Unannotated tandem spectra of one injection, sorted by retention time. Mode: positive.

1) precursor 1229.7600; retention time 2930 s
1) [1220.5553,28]
2) [1142.9156,38]
3) [1118.3424,100]
4) [1111.0303,39]
5) [1090.4662,26]
6) [1089.2598,30]
7) [1076.6207,49]
8) [1046.3629,52]
9) [1027.0302,24]
10) [1009.2371,34]
11) [1005.2456,21]
12) [973.7817,35]
13) [704.7859,33]
14) [644.6486,24]

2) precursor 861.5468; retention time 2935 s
1) [844.7943,9]
2) [843.8921,27]
3) [803.0491,5]
4) [749.9014,8]
5) [749.2491,4]
6) [730.8516,42]
7) [715.5985,5]
8) [676.9392,18]
9) [619.9097,3]
10) [602.4712,8]
11) [601.7415,100]
12) [555.5854,6]
13) [519.6820,5]
14) [518.6996,5]

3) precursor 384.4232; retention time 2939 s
1) [353.8563,9]
2) [340.6996,8]
3) [337.3975,80]
4) [328.4045,100]
5) [325.3220,8]
6) [212.9918,27]
7) [175.1549,62]
8) [135.1717,6]
9) [128.0843,16]
10) [103.1300,76]

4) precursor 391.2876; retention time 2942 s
1) [279.2884,100]
2) [261.1919,16]
3) [251.2680,2]
4) [167.1087,18]
5) [149.0974,93]
6) [123.1291,4]

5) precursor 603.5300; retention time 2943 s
1) [585.7441,100]
2) [584.9395,43]
3) [547.6259,36]
4) [546.7241,33]
5) [545.6779,34]
6) [529.6851,30]
7) [528.6891,42]
8) [347.3989,48]
9) [290.3512,30]
10) [178.2086,44]
11) [177.2100,60]
12) [175.1652,27]
13) [145.1799,34]
14) [135.1802,31]

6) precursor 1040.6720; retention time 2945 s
1) [1024.0109,3]
2) [1022.9091,100]
3) [878.9006,4]
4) [860.9423,11]
5) [698.8529,3]
6) [554.6711,3]
7) [536.7038,17]
8) [518.7310,3]

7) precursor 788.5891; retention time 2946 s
1) [770.8014,4]
2) [730.7994,41]
3) [603.7644,100]
4) [602.7324,17]
5) [601.7393,13]
6) [185.0060,3]
7) [184.1448,19]

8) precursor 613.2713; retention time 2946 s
1) [596.3332,100]
2) [595.1259,10]
3) [594.3051,2]
4) [557.5895,2]
5) [358.3512,2]
6) [357.2741,2]
7) [340.1527,20]
8) [239.9474,3]

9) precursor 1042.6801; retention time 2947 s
1) [1025.8928,6]
2) [1024.9058,100]
3) [951.6984,23]
4) [931.1705,3]
5) [881.0040,10]
6) [878.5068,5]
7) [862.9093,15]
8) [861.9634,4]
9) [850.8564,5]
10) [700.7423,5]
11) [556.9236,7]
12) [538.6951,12]
13) [537.7591,8]
14) [536.8588,7]

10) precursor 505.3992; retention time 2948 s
1) [497.0074,18]
2) [488.7159,24]
3) [477.6659,8]
4) [475.7184,35]
5) [473.6650,72]
6) [469.6767,51]
7) [463.4818,13]
8) [460.6532,16]
9) [449.5046,100]
10) [415.8217,7]
11) [393.4708,24]
12) [361.4045,14]
13) [359.7612,19]
14) [263.3011,10]

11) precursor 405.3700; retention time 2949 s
1) [362.9196,7]
2) [349.4337,31]
3) [331.4055,9]
4) [295.1985,8]
5) [294.3257,100]
6) [265.2960,10]
7) [219.2375,9]
8) [179.1651,6]
9) [165.1554,7]
10) [153.0073,8]
11) [139.1376,11]
12) [135.1807,9]
13) [123.1372,16]
14) [111.0938,8]

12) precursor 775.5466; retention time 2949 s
1) [678.0318,3]
2) [640.1760,3]
3) [586.0956,3]
4) [438.2909,3]
5) [405.3692,5]
6) [339.2899,15]
7) [323.2724,3]
8) [320.0093,3]
9) [315.7776,3]
10) [239.1133,3]
11) [229.8921,3]
12) [185.0775,11]
13) [184.0732,100]
14) [94.9720,3]

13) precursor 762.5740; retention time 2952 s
1) [745.8101,3]
2) [744.8452,12]
3) [705.9133,3]
4) [704.7412,29]
5) [686.8719,3]
6) [650.7775,2]
7) [621.7610,6]
8) [578.5469,3]
9) [577.6965,100]
10) [576.7448,15]
11) [575.7240,13]
12) [185.0188,4]
13) [184.1452,25]

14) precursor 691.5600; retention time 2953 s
1) [674.7479,2]
2) [673.8311,18]
3) [672.8604,5]
4) [186.1390,10]
5) [185.1669,38]
6) [184.1570,100]

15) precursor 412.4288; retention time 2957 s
1) [396.4213,18]
2) [384.4634,82]
3) [378.8712,22]
4) [370.4088,18]
5) [367.4397,51]
6) [355.3927,25]
7) [354.4137,17]
8) [353.4228,23]
9) [314.6934,20]
10) [297.3351,17]
11) [174.1088,18]
12) [167.2141,97]
13) [123.1650,100]
14) [109.1268,23]

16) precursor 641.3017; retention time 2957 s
1) [585.4062,100]
2) [559.6155,2]
3) [542.3832,9]
4) [540.2928,6]
5) [529.3436,77]
6) [486.3200,8]
7) [484.2350,8]
8) [473.2820,8]
9) [450.1859,3]
10) [449.3098,2]
11) [193.7672,2]
12) [133.0878,2]
13) [106.9075,2]
14) [100.1122,19]

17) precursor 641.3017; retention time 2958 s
1) [624.7641,4]
2) [623.7391,17]
3) [622.7566,12]
4) [596.5851,22]
5) [595.5549,4]
6) [586.4910,3]
7) [585.5660,100]
8) [583.6997,3]
9) [557.7361,2]
10) [543.6815,2]
11) [542.6301,21]
12) [541.6674,13]
13) [538.7089,3]
14) [529.5632,9]

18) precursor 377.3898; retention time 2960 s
1) [360.2962,39]
2) [321.3274,79]
3) [317.3149,29]
4) [237.2899,24]
5) [191.9854,15]
6) [177.1886,60]
7) [167.8999,18]
8) [151.1870,68]
9) [137.1270,54]
10) [135.1479,20]
11) [111.1327,53]
12) [109.1276,100]
13) [95.1315,60]

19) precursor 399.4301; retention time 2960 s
1) [381.3900,36]
2) [381.3139,9]
3) [380.3851,12]
4) [371.4076,100]
5) [370.4034,48]
6) [369.3914,9]
7) [367.3750,6]
8) [355.3781,10]
9) [354.3722,8]
10) [300.3265,6]
11) [299.1627,8]
12) [199.0730,31]
13) [135.0802,8]
14) [109.0645,7]

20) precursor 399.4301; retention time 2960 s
1) [390.0924,2]
2) [372.2502,2]
3) [356.3686,3]
4) [355.4391,25]
5) [342.4246,3]
6) [328.8275,2]
7) [300.3650,7]
8) [299.2888,100]
9) [219.2553,3]
10) [199.1396,13]
11) [129.1732,4]
12) [128.1248,5]
13) [111.0680,3]
14) [110.1031,3]

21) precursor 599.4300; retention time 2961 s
1) [581.7003,64]
2) [580.7766,100]
3) [562.7731,7]
4) [553.6932,7]
5) [543.5543,45]
6) [542.6757,12]
7) [541.6066,12]
8) [538.6139,6]
9) [524.7809,9]
10) [510.7284,9]
11) [487.5911,7]
12) [477.5819,10]
13) [299.2657,12]
14) [267.3346,70]

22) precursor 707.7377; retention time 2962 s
1) [355.3759,6]
2) [354.3723,9]
3) [187.0810,2]
4) [186.0775,11]
5) [185.0765,11]
6) [184.0731,100]

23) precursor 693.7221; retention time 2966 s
1) [569.4531,3]
2) [547.4706,3]
3) [354.3727,45]
4) [340.3570,12]
5) [186.0767,3]
6) [185.0769,16]
7) [184.0732,100]
8) [146.9817,9]

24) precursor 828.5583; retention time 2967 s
1) [811.9116,12]
2) [810.9133,100]
3) [794.8541,17]
4) [792.8547,10]
5) [785.2507,9]
6) [770.8348,11]
7) [768.8373,20]
8) [743.9312,13]
9) [730.9387,11]
10) [716.9006,11]
11) [687.9305,12]
12) [643.8248,13]
13) [559.7794,19]
14) [184.1806,34]

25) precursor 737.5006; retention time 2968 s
1) [720.7325,6]
2) [719.8182,27]
3) [718.8893,8]
4) [681.7212,11]
5) [681.0648,7]
6) [679.6973,23]
7) [677.7734,9]
8) [661.5859,100]
9) [625.7713,5]
10) [596.7394,9]
11) [552.8667,8]
12) [550.7948,8]
13) [197.2511,6]
14) [184.1287,25]

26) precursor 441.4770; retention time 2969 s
1) [422.6932,94]
2) [413.6570,29]
3) [411.6514,84]
4) [405.6589,55]
5) [395.3437,47]
6) [393.6788,30]
7) [385.3299,100]
8) [356.7689,46]
9) [350.3667,28]
10) [273.9997,44]
11) [231.2521,53]
12) [217.1940,68]
13) [142.1486,38]
14) [123.0065,24]

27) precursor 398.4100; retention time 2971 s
1) [380.3885,38]
2) [370.4045,100]
3) [368.3869,3]
4) [354.3719,5]
5) [352.3938,5]
6) [97.1012,3]

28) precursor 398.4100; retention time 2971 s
1) [389.9467,8]
2) [372.3414,11]
3) [371.4441,100]
4) [353.9282,5]
5) [343.3397,7]
6) [342.4127,8]
7) [340.3609,5]
8) [337.8922,10]
9) [323.9540,4]
10) [268.3322,12]
11) [212.2558,4]
12) [199.2260,7]
13) [128.0775,5]
14) [127.0388,4]

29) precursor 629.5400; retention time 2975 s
1) [611.7296,100]
2) [610.7415,33]
3) [573.5927,27]
4) [555.4942,26]
5) [517.5594,27]
6) [347.3994,32]
7) [346.4016,72]
8) [345.3829,42]
9) [340.3709,39]
10) [339.3294,22]
11) [322.3806,28]
12) [272.3072,27]
13) [266.2875,39]
14) [265.2948,39]

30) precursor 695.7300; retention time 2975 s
1) [650.4042,4]
2) [639.3663,3]
3) [594.3444,16]
4) [538.2786,12]
5) [508.8950,4]
6) [450.2843,4]
7) [356.3862,4]
8) [355.3767,8]
9) [269.9416,3]
10) [204.1372,3]
11) [187.0819,4]
12) [186.0777,30]
13) [185.0768,37]
14) [184.0731,100]

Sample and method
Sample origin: Homo sapiens
Acquired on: LTQ Orbitrap Velos
Study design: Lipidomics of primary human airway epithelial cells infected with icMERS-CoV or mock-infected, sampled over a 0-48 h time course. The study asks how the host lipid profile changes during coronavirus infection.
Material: primary human airway epithelial cells
Treatment: icMERS-CoV infection
Time: 0 h
Method: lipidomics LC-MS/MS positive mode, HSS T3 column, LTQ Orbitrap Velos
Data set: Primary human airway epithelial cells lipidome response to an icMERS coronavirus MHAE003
